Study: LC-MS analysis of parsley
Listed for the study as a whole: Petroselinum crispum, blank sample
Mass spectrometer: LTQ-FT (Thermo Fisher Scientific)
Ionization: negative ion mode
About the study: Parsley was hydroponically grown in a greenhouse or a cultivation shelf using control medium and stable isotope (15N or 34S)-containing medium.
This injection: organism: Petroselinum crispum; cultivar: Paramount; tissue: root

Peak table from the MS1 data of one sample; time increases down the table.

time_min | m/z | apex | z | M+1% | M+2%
47.95 | 611.609 | 2.7e4 | - | - | -
47.95 | 368.516 | 2.5e4 | - | - | -
47.95 | 449.382 | 2.0e4 | - | - | -
47.95 | 450.789 | 1.8e4 | - | - | -
47.99 | 747.096 | 6.9e4 | - | - | -
47.99 | 561.200 | 6.3e4 | - | - | -
47.99 | 1299.626 | 6.2e4 | 1 | 39 | -
47.99 | 552.768 | 4.5e4 | - | - | -
47.99 | 479.854 | 3.9e4 | - | - | -
47.99 | 1354.018 | 3.6e4 | - | - | -
47.99 | 560.762 | 3.2e4 | - | - | -
47.99 | 518.094 | 3.1e4 | - | - | -
47.99 | 345.484 | 3.0e4 | - | - | -
47.99 | 1299.352 | 2.8e4 | 1 | 57 | -
47.99 | 559.455 | 2.7e4 | - | - | -
47.99 | 564.722 | 2.6e4 | - | - | -
47.99 | 325.161 | 2.5e4 | - | - | -
47.99 | 749.430 | 2.1e4 | - | - | -
47.99 | 564.279 | 2.0e4 | - | - | -
47.99 | 832.224 | 2.0e4 | - | - | -
47.99 | 565.609 | 1.6e4 | - | - | -
47.99 | 649.076 | 1.5e4 | - | - | -
48.02 | 560.326 | 6.3e4 | - | - | -
48.02 | 1299.962 | 5.7e4 | - | - | -
48.02 | 481.137 | 5.7e4 | - | - | -
48.02 | 610.572 | 5.2e4 | - | - | -
48.02 | 483.724 | 4.1e4 | - | - | -
48.02 | 482.104 | 3.9e4 | - | - | -
48.02 | 966.131 | 3.4e4 | - | - | -
48.02 | 840.153 | 2.7e4 | - | - | -
48.02 | 561.638 | 2.6e4 | - | - | -
48.02 | 654.163 | 1.5e4 | - | - | -
48.02 | 975.256 | 1.5e4 | - | - | -
48.05 | 677.026 | 6.6e4 | - | - | -
48.05 | 614.204 | 5.9e4 | - | - | -
48.05 | 1127.651 | 5.9e4 | - | - | -
48.05 | 563.837 | 5.4e4 | - | - | -
48.05 | 673.227 | 5.2e4 | - | - | -
48.05 | 674.489 | 4.1e4 | - | - | -
48.05 | 845.085 | 3.9e4 | - | - | -
